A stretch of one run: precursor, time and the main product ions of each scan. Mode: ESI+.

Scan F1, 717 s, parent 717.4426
Product m/z | height
120.9453 | 176
142.9409 | 192
145.0089 | 116
146.1162 | 166
177.0577 | 124
196.0097 | 132
199.1537 | 149
205.0549 | 116
233.0353 | 139
294.0256 | 97
331.2036 | 139
335.2371 | 250
363.3198 | 124
431.3013 | 126
434.3069 | 147
437.2050 | 110
438.2114 | 114
461.2145 | 137
467.2350 | 116
523.4807 | 101
619.5504 | 95
621.4913 | 178
625.7630 | 151
648.6197 | 130
650.5860 | 203
676.4407 | 101
679.0573 | 101
697.5519 | 122
713.4641 | 122
714.3612 | 178
714.5093 | 108
714.6669 | 155
715.5146 | 103
715.6115 | 106
715.7192 | 108
717.4484 | 999

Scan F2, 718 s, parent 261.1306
Product m/z | height
115.9542 | 100
152.9890 | 66
160.0843 | 170
173.0725 | 195
183.0985 | 119
195.8700 | 81
200.1181 | 86
201.0381 | 122
202.8656 | 37
203.1143 | 108
218.1121 | 85
245.1571 | 66
261.1328 | 999

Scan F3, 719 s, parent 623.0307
Product m/z | height
177.1402 | 184
183.9626 | 198
207.9485 | 149
250.9734 | 137
254.9194 | 162
265.1307 | 277
266.0100 | 142
292.9261 | 181
333.9427 | 135
351.9601 | 191
352.2699 | 238
352.9443 | 169
365.0140 | 144
371.9748 | 157
373.9673 | 286
393.9674 | 235
413.9711 | 250
415.3205 | 218
437.2039 | 164
455.9958 | 323
457.9511 | 181
475.9947 | 414
477.9801 | 213
490.2558 | 198
493.9911 | 260
540.0048 | 860
540.9714 | 149
541.0134 | 189
558.0229 | 308
558.0675 | 269
574.2308 | 157
619.3652 | 296
620.3414 | 245
621.3298 | 135
621.3774 | 174
623.0356 | 999

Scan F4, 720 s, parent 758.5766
Product m/z | height
115.9624 | 43
117.9617 | 51
135.1073 | 55
151.1528 | 43
170.9932 | 49
184.0723 | 999
184.9590 | 49
185.0773 | 51
200.9452 | 47
300.1431 | 43
302.2146 | 49
308.9873 | 50
463.2310 | 45
472.9768 | 41
481.2353 | 48
497.3217 | 59
499.3851 | 71
543.0392 | 45
550.1130 | 46
602.5291 | 44
623.9865 | 53
643.3875 | 48
692.6260 | 150
693.6284 | 41
754.6744 | 56
756.4708 | 131
756.5120 | 51
756.7790 | 55
757.0297 | 48

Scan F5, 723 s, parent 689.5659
Product m/z | height
149.1257 | 999
225.1133 | 588
245.1109 | 636
331.3126 | 519
339.9708 | 558
361.1442 | 646
361.8385 | 460
419.1994 | 431
441.2327 | 450
447.3780 | 989
518.0021 | 274
523.0110 | 421
553.0237 | 636
573.4882 | 861
583.7268 | 509
586.2636 | 480
615.1968 | 372
619.4831 | 627
620.4507 | 411
641.4652 | 441
643.9601 | 362
648.9686 | 470
682.3729 | 431
684.8762 | 352
687.5101 | 617
687.5985 | 382

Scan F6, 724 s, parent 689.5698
Product m/z | height
119.0873 | 104
137.0672 | 57
219.1682 | 59
273.0175 | 75
315.1798 | 76
433.2398 | 44
459.0015 | 76
524.9702 | 59
554.9453 | 94
558.2363 | 52
576.4974 | 32
583.5065 | 67
589.3580 | 47
605.0225 | 41
618.9550 | 67
619.5168 | 166
620.5131 | 74
635.3228 | 53
642.4838 | 46
651.9880 | 70
653.7412 | 63
669.6155 | 66
671.4769 | 36
685.6453 | 35
686.4266 | 28
687.1691 | 37
687.4604 | 81
687.6580 | 35
687.7423 | 55
689.5615 | 999

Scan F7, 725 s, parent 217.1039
Product m/z | height
121.0858 | 65
124.0944 | 116
217.1039 | 999

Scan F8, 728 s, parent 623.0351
Product m/z | height
127.9865 | 61
173.0807 | 68
215.0003 | 60
215.0416 | 65
247.9261 | 60
262.9884 | 72
269.9402 | 64
269.9844 | 101
289.9389 | 74
290.9244 | 109
298.2752 | 61
311.9578 | 97
321.1410 | 71
329.9531 | 82
331.9511 | 86
338.3384 | 66
351.9556 | 146
373.9601 | 64
393.9476 | 115
414.0008 | 64
415.9812 | 158
455.9742 | 120
476.0081 | 119
477.9851 | 207
478.0199 | 129
478.9771 | 72
538.0013 | 63
540.0062 | 999
541.0142 | 99
557.9653 | 94
558.0138 | 273
559.0093 | 135
602.0334 | 69
620.6287 | 88
621.4354 | 143
623.0381 | 729

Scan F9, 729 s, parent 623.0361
Product m/z | height
147.0942 | 59
186.9684 | 95
201.0282 | 57
233.1566 | 57
246.9753 | 65
269.9396 | 71
287.9500 | 58
291.9416 | 91
292.9239 | 64
309.9570 | 109
311.9511 | 93
331.9590 | 133
349.9667 | 70
351.9618 | 96
352.9397 | 104
353.9551 | 63
371.9769 | 54
372.0218 | 61
375.9771 | 51
393.9661 | 188
413.9980 | 114
415.9709 | 111
416.9789 | 71
455.9899 | 230
457.9937 | 60
475.9927 | 249
476.9943 | 63
477.9998 | 187
540.0046 | 999
541.0098 | 90
558.0056 | 256
559.0388 | 65
560.0259 | 78
573.3643 | 70
621.3851 | 79
623.0333 | 566

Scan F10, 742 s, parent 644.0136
Product m/z | height
115.0827 | 158
125.0020 | 131
143.9530 | 115
195.0703 | 128
206.8875 | 128
239.2582 | 147
250.2588 | 117
275.8921 | 158
281.0185 | 92
284.2019 | 119
288.9350 | 158
296.9631 | 97
301.1198 | 115
315.0361 | 101
321.1445 | 162
326.8083 | 97
328.9823 | 95
347.9137 | 135
357.1253 | 151
378.9164 | 160
388.9610 | 92
403.3258 | 131
442.7105 | 106
480.7224 | 140
483.6705 | 86
507.6773 | 92
508.1119 | 129
541.5532 | 93
563.5153 | 192
568.1404 | 124
574.2960 | 83
622.0485 | 147
625.2890 | 90
640.4590 | 97
641.5045 | 120
644.0149 | 999

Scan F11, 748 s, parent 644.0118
Product m/z | height
141.0133 | 77
159.0882 | 85
159.9692 | 76
176.9155 | 143
186.8957 | 128
208.8837 | 58
222.2095 | 67
225.9018 | 61
230.8924 | 68
242.8916 | 73
246.8831 | 69
248.8925 | 81
254.7259 | 71
268.9140 | 67
280.0532 | 136
282.8102 | 66
295.1528 | 63
324.8075 | 73
345.8133 | 57
363.9774 | 69
399.1523 | 98
409.7890 | 87
411.6685 | 124
423.7981 | 111
459.9722 | 117
469.7763 | 100
474.2796 | 114
496.1746 | 83
509.8984 | 54
536.7145 | 64
562.9775 | 54
598.6638 | 60
602.0356 | 68
633.2241 | 83
639.9719 | 61
644.0104 | 999

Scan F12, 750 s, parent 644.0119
Product m/z | height
182.9279 | 77
188.9166 | 67
202.8696 | 75
214.9155 | 139
215.9148 | 95
230.8847 | 169
246.8619 | 52
250.9440 | 58
284.9151 | 89
289.9333 | 84
314.8666 | 74
318.8728 | 72
336.7998 | 55
357.8210 | 80
363.2090 | 82
364.7911 | 88
386.9309 | 88
394.6820 | 59
395.9729 | 63
404.7658 | 54
421.1775 | 60
430.7753 | 53
434.2125 | 85
468.7453 | 84
483.1169 | 65
495.2226 | 63
495.2587 | 87
501.6958 | 83
523.9319 | 75
545.2072 | 79
573.9532 | 63
582.0094 | 112
598.6987 | 73
602.0089 | 65
622.0201 | 72
644.0063 | 999

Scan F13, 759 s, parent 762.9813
Product m/z | height
183.9507 | 82
185.0794 | 82
196.9006 | 86
230.8779 | 76
274.9545 | 81
331.9610 | 76
342.9166 | 70
353.9773 | 70
393.9792 | 133
402.0095 | 119
410.8489 | 67
431.6805 | 80
447.8993 | 63
450.3017 | 77
485.2243 | 64
502.0169 | 88
502.5999 | 81
537.7678 | 73
540.0047 | 402
564.0317 | 74
602.0275 | 227
603.0385 | 145
617.9595 | 78
628.9399 | 72
637.9539 | 173
677.9645 | 999
678.8266 | 63
678.9558 | 179
685.9940 | 78
695.9694 | 461
705.9937 | 141
719.9686 | 98
721.9641 | 419
722.9658 | 129
739.9498 | 165
740.4069 | 73

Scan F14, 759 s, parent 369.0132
Product m/z | height
99.9677 | 565
132.0991 | 608
158.8864 | 625
160.9809 | 747
197.0173 | 669
235.8963 | 808
246.8640 | 608
266.9014 | 825
276.9870 | 730
289.8495 | 851
302.8504 | 747
310.9792 | 999
316.8049 | 799
318.0022 | 599
338.3490 | 764
339.2294 | 799
355.9557 | 643
357.9222 | 730

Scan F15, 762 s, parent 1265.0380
Product m/z | height
250.9348 | 78
260.8945 | 46
274.8803 | 60
340.8919 | 95
342.9827 | 106
362.1540 | 56
415.0426 | 85
460.7027 | 81
470.7484 | 69
524.7304 | 60
590.8749 | 66
602.0149 | 111
621.9817 | 145
622.0497 | 84
623.9963 | 87
643.6707 | 52
644.0124 | 999
644.9997 | 124
645.0489 | 102
664.5560 | 64
705.9661 | 91
706.0096 | 119
706.9711 | 68
736.2472 | 62
781.6168 | 58
820.0439 | 85
836.5938 | 62
851.8893 | 59
877.3173 | 60
877.6744 | 87
922.6828 | 53
937.8029 | 65
1059.1295 | 49
1135.4355 | 80
1209.5397 | 49
1240.9713 | 72

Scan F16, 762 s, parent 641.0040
Product m/z | height
237.8958 | 162
286.8273 | 173
289.9904 | 155
304.8494 | 160
319.8291 | 121
354.9402 | 111
396.4726 | 192
420.7151 | 134
438.8052 | 143
440.7270 | 153
478.8738 | 128
489.7425 | 170
490.2614 | 175
513.6636 | 140
520.0201 | 115
522.2341 | 130
525.7034 | 145
530.8212 | 147
531.2123 | 109
534.3481 | 126
534.7486 | 115
540.8177 | 115
541.6949 | 130
558.0358 | 141
562.9136 | 143
564.7006 | 132
566.4007 | 160
573.6469 | 132
581.9946 | 168
599.9068 | 121
602.0272 | 999
603.0257 | 115
607.1912 | 166
621.9931 | 170
622.0320 | 119
641.0024 | 320

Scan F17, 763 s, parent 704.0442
Product m/z | height
159.9654 | 175
214.9114 | 158
218.9140 | 123
226.9083 | 147
230.8898 | 88
248.9067 | 127
274.8975 | 114
309.9233 | 138
318.7853 | 162
321.8139 | 72
350.8170 | 99
412.8957 | 136
447.2312 | 110
453.9403 | 132
474.7775 | 156
484.1776 | 99
490.7479 | 138
492.1924 | 147
498.8862 | 72
514.7194 | 119
522.6533 | 99
544.6636 | 83
546.6663 | 68
558.7266 | 136
577.5999 | 114
581.9646 | 114
589.7167 | 165
594.5624 | 95
596.6851 | 66
602.0471 | 196
622.0462 | 92
623.0500 | 86
644.0285 | 999
644.1424 | 114
651.9635 | 180
662.5939 | 110

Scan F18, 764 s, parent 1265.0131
Product m/z | height
174.8982 | 53
238.1701 | 52
462.9176 | 66
510.7304 | 47
522.3137 | 60
554.7022 | 44
574.0518 | 50
588.9973 | 57
596.3242 | 53
601.9900 | 49
622.0109 | 104
624.0226 | 49
626.8445 | 54
644.0095 | 999
644.8050 | 60
645.0285 | 148
645.3759 | 49
664.5391 | 66
678.0347 | 79
705.9524 | 58
713.9042 | 79
713.9478 | 64
739.9439 | 69
740.9229 | 41
745.9687 | 60
781.6369 | 42
784.1445 | 41
789.9791 | 53
818.1984 | 42
827.9364 | 71
851.9048 | 112
875.8621 | 66
918.4118 | 72
952.6070 | 52
1005.0452 | 60

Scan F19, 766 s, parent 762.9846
Product m/z | height
140.0979 | 125
266.9080 | 118
333.9861 | 130
352.9786 | 93
382.0320 | 146
404.9061 | 111
413.9764 | 101
418.8849 | 103
427.8615 | 139
451.9591 | 115
452.8859 | 99
456.7362 | 122
475.7432 | 100
487.9176 | 107
497.9466 | 111
540.0156 | 368
564.0397 | 154
601.9764 | 118
602.0146 | 168
622.0037 | 278
622.7939 | 112
648.8000 | 107
657.9708 | 191
675.9589 | 258
676.8293 | 123
677.9662 | 999
678.9985 | 105
695.9728 | 493
696.9622 | 126
701.8884 | 96
706.0168 | 146
721.9483 | 805
722.9291 | 103
739.9603 | 336
740.0165 | 214
740.9590 | 329

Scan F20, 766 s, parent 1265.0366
Product m/z | height
168.9326 | 62
290.9112 | 89
366.2207 | 111
370.8448 | 57
377.8650 | 81
465.0158 | 45
622.0378 | 232
622.0826 | 100
623.0218 | 52
643.9207 | 45
644.0105 | 999
644.6920 | 110
644.9662 | 144
645.0337 | 76
645.0812 | 48
662.4680 | 60
694.0122 | 87
705.9985 | 73
706.9943 | 76
710.4559 | 123
729.9478 | 42
796.8307 | 67
800.0154 | 48
853.9472 | 71
867.8875 | 110
868.0788 | 102
873.1257 | 71
975.6281 | 76
1013.3947 | 48
1046.5005 | 69
1181.1187 | 107
1185.8586 | 40
1222.4078 | 53

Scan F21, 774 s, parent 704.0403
Product m/z | height
369.1404 | 82
471.1458 | 97
480.6610 | 89
517.9891 | 125
556.6099 | 56
562.3701 | 86
567.6102 | 101
569.8755 | 59
581.9872 | 72
602.0248 | 76
603.0635 | 110
622.0330 | 141
641.1472 | 86
643.1802 | 46
644.0122 | 999
644.3589 | 64
645.0341 | 199
653.6298 | 71
661.5758 | 78
685.9832 | 55
695.9675 | 43

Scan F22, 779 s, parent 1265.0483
Product m/z | height
383.0138 | 79
404.6828 | 68
504.7533 | 51
551.5145 | 57
578.5361 | 42
598.5811 | 57
599.0374 | 79
622.0273 | 138
643.9085 | 169
644.0118 | 999
644.9911 | 270
684.6270 | 69
711.9207 | 120
721.9272 | 78
729.9231 | 63
747.9417 | 116
773.9757 | 100
821.8102 | 100
824.3865 | 115
826.7070 | 105
913.8216 | 111
920.6896 | 62
1002.6503 | 85
1149.2468 | 68
1187.6533 | 53

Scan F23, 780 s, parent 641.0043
Product m/z | height
220.9368 | 243
228.8862 | 188
410.8418 | 251
439.9239 | 155
468.6530 | 149
480.8156 | 141
502.9340 | 163
518.0319 | 116
532.3298 | 185
541.9993 | 215
557.0486 | 113
561.8997 | 152
572.8359 | 207
584.7114 | 132
600.7260 | 91
601.0882 | 168
602.0246 | 999
602.0684 | 414
603.0512 | 439
619.8713 | 155
619.9594 | 226
620.1464 | 163
622.0206 | 232
622.0970 | 75
637.9713 | 188

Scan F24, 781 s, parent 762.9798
Product m/z | height
165.9413 | 87
214.9357 | 83
315.8653 | 76
331.9283 | 77
332.9469 | 90
352.9435 | 78
365.9032 | 84
402.8678 | 87
412.8151 | 92
415.9636 | 87
456.9368 | 79
458.9976 | 74
477.9864 | 92
520.0266 | 87
538.0045 | 129
540.0229 | 244
602.0161 | 605
603.0355 | 115
622.0585 | 98
675.9796 | 112
677.7879 | 78
677.9620 | 999
678.1516 | 76
678.9614 | 320
693.9697 | 126
695.9807 | 659
702.9077 | 87
709.5194 | 78
719.9604 | 163
721.9025 | 97
721.9565 | 675
722.2698 | 77
722.9644 | 163
724.9648 | 141
739.9700 | 107
740.9721 | 289

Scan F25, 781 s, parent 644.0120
Product m/z | height
120.9769 | 124
269.9991 | 178
286.9944 | 115
308.9267 | 70
329.9492 | 80
331.9539 | 78
351.9584 | 117
416.9572 | 76
421.8286 | 90
431.9873 | 165
477.9656 | 63
479.0221 | 92
480.9837 | 124
492.7434 | 112
505.0026 | 90
520.0129 | 149
561.9906 | 159
582.0029 | 205
600.0735 | 149
602.0202 | 541
603.0084 | 100
635.9972 | 119
644.0045 | 999

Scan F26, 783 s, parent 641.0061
Product m/z | height
246.8617 | 351
270.0150 | 259
385.8928 | 317
430.8394 | 279
431.1158 | 547
493.0970 | 288
496.7050 | 283
500.7543 | 245
513.7569 | 183
524.2836 | 389
524.6967 | 394
538.0196 | 192
601.9604 | 528
602.0163 | 999
603.0336 | 648
622.0261 | 288
638.0360 | 365
639.2993 | 144

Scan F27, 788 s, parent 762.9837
Product m/z | height
106.0454 | 137
140.0667 | 177
351.9627 | 164
424.9239 | 153
455.9878 | 208
465.8958 | 183
481.9826 | 149
519.0002 | 153
539.9911 | 147
547.9080 | 160
562.0086 | 196
564.0022 | 151
599.8112 | 160
602.0226 | 728
603.0297 | 153
613.9594 | 139
619.9233 | 135
622.0364 | 227
635.9172 | 143
635.9574 | 174
655.9558 | 164
675.9690 | 181
677.9689 | 877
678.9345 | 214
693.9575 | 189
695.9274 | 341
695.9829 | 837
699.9841 | 162
701.9528 | 170
705.9925 | 284
720.9480 | 137
721.8895 | 172
721.9520 | 999
722.9488 | 252
737.9233 | 132
739.9542 | 461

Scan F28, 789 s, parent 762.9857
Product m/z | height
349.9511 | 112
393.9720 | 97
395.8239 | 105
413.9807 | 115
414.9485 | 144
430.9976 | 156
463.8905 | 132
467.7698 | 124
482.0057 | 107
491.7398 | 135
501.0641 | 83
503.9228 | 163
539.9715 | 110
540.0009 | 186
549.9388 | 140
570.9224 | 90
602.0280 | 239
613.9481 | 129
622.0410 | 157
659.9794 | 97
677.6276 | 110
677.8926 | 102
677.9725 | 999
694.0031 | 88
695.7781 | 91
695.9702 | 286
696.9951 | 98
703.9319 | 112
705.9636 | 259
719.9941 | 102
721.9484 | 799
722.9533 | 161
723.0056 | 110
723.9467 | 113
739.9643 | 239
740.9574 | 159

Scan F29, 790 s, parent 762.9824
Product m/z | height
139.0038 | 102
140.0658 | 121
204.9681 | 92
350.8789 | 96
429.8947 | 85
454.8087 | 96
456.9908 | 94
478.0028 | 318
483.9313 | 133
534.0330 | 88
539.9993 | 308
541.0229 | 130
564.0217 | 90
565.0306 | 94
573.9826 | 117
582.0107 | 147
602.0365 | 425
615.8885 | 90
622.0146 | 190
622.0739 | 138
638.9528 | 95
668.1113 | 95
677.8502 | 88
677.9626 | 999
678.9588 | 297
691.0975 | 141
693.9706 | 168
695.9771 | 508
696.9792 | 117
705.9863 | 95
721.9492 | 954
722.9474 | 114
722.9744 | 96
723.0170 | 95
723.9585 | 137
739.9572 | 251

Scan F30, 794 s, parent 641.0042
Product m/z | height
210.9746 | 255
250.9346 | 153
348.8221 | 178
384.8367 | 175
409.0625 | 251
433.1306 | 127
436.9822 | 207
448.8877 | 134
469.0328 | 146
486.7191 | 188
491.7162 | 213
494.0427 | 105
527.0060 | 165
538.0101 | 299
539.9728 | 207
562.0347 | 169
602.0326 | 999
603.0453 | 204
605.0612 | 102
625.0815 | 318
637.1149 | 124

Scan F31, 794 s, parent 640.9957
Product m/z | height
413.7139 | 87
465.8892 | 161
501.7509 | 41
517.9684 | 85
518.1235 | 101
521.0338 | 47
526.0854 | 85
537.2704 | 97
573.1773 | 66
593.9414 | 62
602.0267 | 999
603.0309 | 79
622.0422 | 64
622.0970 | 105
623.0126 | 117
637.9171 | 59

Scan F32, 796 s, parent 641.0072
Product m/z | height
313.2110 | 117
320.9767 | 235
373.9652 | 87
387.0865 | 106
465.2870 | 141
517.9971 | 100
520.0308 | 138
544.0173 | 101
554.6913 | 60
581.8949 | 68
582.0219 | 87
583.0278 | 65
601.8923 | 47
602.0294 | 999
603.0185 | 106
634.1285 | 89

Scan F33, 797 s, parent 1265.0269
Product m/z | height
520.7603 | 107
554.7621 | 52
572.9612 | 84
588.6432 | 57
592.9194 | 101
622.0396 | 78
643.9018 | 110
644.0078 | 999
644.0904 | 65
645.0197 | 128
645.9899 | 55
658.6603 | 59
793.1529 | 71
902.6417 | 58
909.6102 | 49
915.3222 | 75
977.3798 | 49
1074.4241 | 45
1080.3949 | 60
1167.2499 | 43
1219.7079 | 63
1242.6797 | 96

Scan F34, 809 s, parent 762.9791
Product m/z | height
279.1399 | 163
353.9499 | 100
396.9491 | 155
435.9991 | 185
477.9818 | 222
497.9314 | 153
499.9939 | 98
502.0099 | 96
529.8940 | 141
540.0119 | 314
582.0375 | 114
593.6434 | 98
602.0229 | 426
602.9674 | 110
617.9232 | 110
619.9782 | 151
623.0511 | 128
631.9022 | 137
644.0347 | 177
660.1442 | 135
665.9493 | 155
676.9309 | 100
677.8782 | 243
677.9639 | 999
678.0284 | 139
678.9764 | 257
693.9731 | 330
695.9249 | 339
695.9796 | 404
697.0019 | 143
705.9728 | 163
706.9296 | 102
721.9630 | 777
722.9548 | 208
723.9802 | 96
739.9550 | 404

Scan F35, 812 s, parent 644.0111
Product m/z | height
105.0703 | 172
228.9593 | 78
268.9207 | 95
283.9224 | 163
317.8963 | 63
332.9615 | 149
333.2303 | 94
372.2284 | 150
379.7392 | 98
388.9605 | 86
439.9652 | 98
440.7573 | 54
454.8411 | 57
455.9841 | 77
477.0191 | 101
511.9536 | 103
514.7313 | 100
520.9929 | 57
523.3347 | 94
528.8384 | 48
529.4691 | 40
562.0058 | 94
581.0927 | 51
581.9478 | 117
582.0071 | 81
601.9752 | 80
602.0241 | 643
602.7360 | 45
603.0042 | 61
603.0449 | 81
617.9352 | 92
619.9302 | 135
620.9517 | 75
639.9563 | 95
640.9916 | 84
644.0128 | 999

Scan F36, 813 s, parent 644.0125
Product m/z | height
218.8629 | 102
312.0013 | 53
321.8251 | 94
327.0049 | 56
331.2119 | 89
331.9609 | 125
338.8598 | 72
389.9713 | 69
403.7276 | 111
415.9773 | 48
439.9537 | 124
498.0266 | 92
518.0032 | 108
519.0144 | 105
520.0018 | 72
540.0087 | 71
541.9982 | 112
553.9525 | 49
561.9482 | 85
562.0166 | 92
582.0234 | 74
602.0280 | 849
603.0338 | 222
608.9789 | 101
639.9919 | 141
641.9787 | 72
644.0121 | 999

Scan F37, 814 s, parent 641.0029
Product m/z | height
236.0372 | 144
350.0029 | 130
376.1356 | 99
377.0599 | 84
459.9867 | 121
461.7528 | 119
538.0023 | 91
540.0133 | 122
558.0206 | 84
567.0392 | 108
582.0457 | 66
595.4036 | 82
601.9299 | 121
602.0193 | 999
602.4528 | 68
603.0353 | 137
603.4835 | 62
603.6550 | 49
624.0244 | 108
634.7048 | 104

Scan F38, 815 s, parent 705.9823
Product m/z | height
304.7531 | 169
333.9557 | 102
364.8378 | 136
484.7592 | 146
487.9505 | 77
553.9514 | 183
567.8943 | 118
573.9637 | 71
577.9413 | 155
599.9793 | 118
602.0214 | 661
603.0265 | 92
603.4025 | 55
617.9672 | 100
622.0361 | 203
623.0191 | 85
626.0256 | 102
629.8416 | 151
639.9725 | 65
642.0297 | 65
644.0095 | 661
645.0369 | 179
645.9984 | 167
665.9968 | 140
677.9827 | 71
685.9885 | 175
686.9671 | 102
689.8980 | 122
705.9818 | 999

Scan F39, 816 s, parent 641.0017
Product m/z | height
239.0612 | 58
249.1141 | 100
258.7815 | 111
336.8603 | 139
357.8164 | 79
454.8033 | 58
457.9922 | 98
518.0027 | 79
538.0071 | 148
539.0791 | 93
562.0272 | 95
582.3502 | 98
583.0128 | 65
597.3718 | 70
602.0245 | 999
602.2122 | 88
603.0178 | 227
638.9642 | 71

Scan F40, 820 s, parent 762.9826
Product m/z | height
181.9486 | 90
273.9435 | 96
332.9321 | 111
334.0536 | 72
413.9805 | 120
443.8881 | 98
445.7700 | 85
455.9188 | 88
498.0172 | 124
498.7958 | 75
501.0033 | 78
539.9660 | 158
540.0149 | 168
541.0054 | 124
602.0130 | 236
602.0567 | 99
603.0433 | 120
622.0350 | 148
623.0547 | 142
637.9525 | 90
644.0217 | 90
651.9222 | 76
655.9569 | 99
677.8864 | 106
677.9567 | 394
678.9575 | 155
693.9504 | 133
695.9725 | 225
696.0312 | 86
696.9439 | 129
696.9855 | 109
701.9642 | 75
719.9517 | 106
721.9606 | 999
722.9915 | 142
739.9630 | 184

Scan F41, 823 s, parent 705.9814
Product m/z | height
102.9698 | 312
263.0800 | 131
282.9164 | 117
402.7642 | 150
408.6977 | 145
437.0575 | 250
466.8319 | 131
469.8692 | 142
498.9441 | 186
505.7096 | 81
562.0338 | 108
563.0333 | 120
577.9704 | 323
582.0352 | 128
601.9609 | 75
602.0177 | 999
602.0649 | 147
603.3176 | 75
607.3411 | 139
620.1355 | 139
622.0475 | 267
639.9306 | 228
643.9731 | 306
644.0248 | 579
644.3870 | 239
645.0113 | 203
659.9853 | 231
665.9818 | 184
667.9241 | 253
685.9738 | 337
686.9550 | 142

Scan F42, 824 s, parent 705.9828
Product m/z | height
267.1052 | 100
290.0083 | 65
460.9728 | 92
478.3873 | 59
493.9237 | 88
493.9688 | 52
499.1593 | 59
511.7865 | 114
518.0068 | 76
523.8416 | 68
535.9506 | 89
582.0106 | 180
587.2208 | 136
601.9104 | 76
602.0269 | 652
602.1090 | 89
603.0184 | 116
619.0001 | 66
624.9824 | 62
640.8337 | 126
643.5034 | 111
644.0079 | 768
645.0035 | 119
659.9574 | 49
665.9565 | 45
674.9649 | 89
685.9827 | 76
686.1475 | 69
687.0179 | 116
689.9141 | 92
705.9814 | 999

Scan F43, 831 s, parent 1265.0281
Product m/z | height
556.7659 | 109
583.8743 | 64
622.0280 | 116
624.0424 | 41
643.8824 | 57
643.9355 | 139
644.0061 | 999
644.0864 | 218
644.2491 | 50
645.0134 | 66
938.7001 | 50
1043.5461 | 82
1095.7766 | 53
1171.4154 | 46
1188.8411 | 76

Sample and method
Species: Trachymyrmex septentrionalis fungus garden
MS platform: maXis
Material: fungus garden
Method: C18 UHPLC, maXis Q-TOF ESI
Extract: DCM:MeOH 2:1
Project: 20180213 NSF FGA metadata MassIVE
Accession: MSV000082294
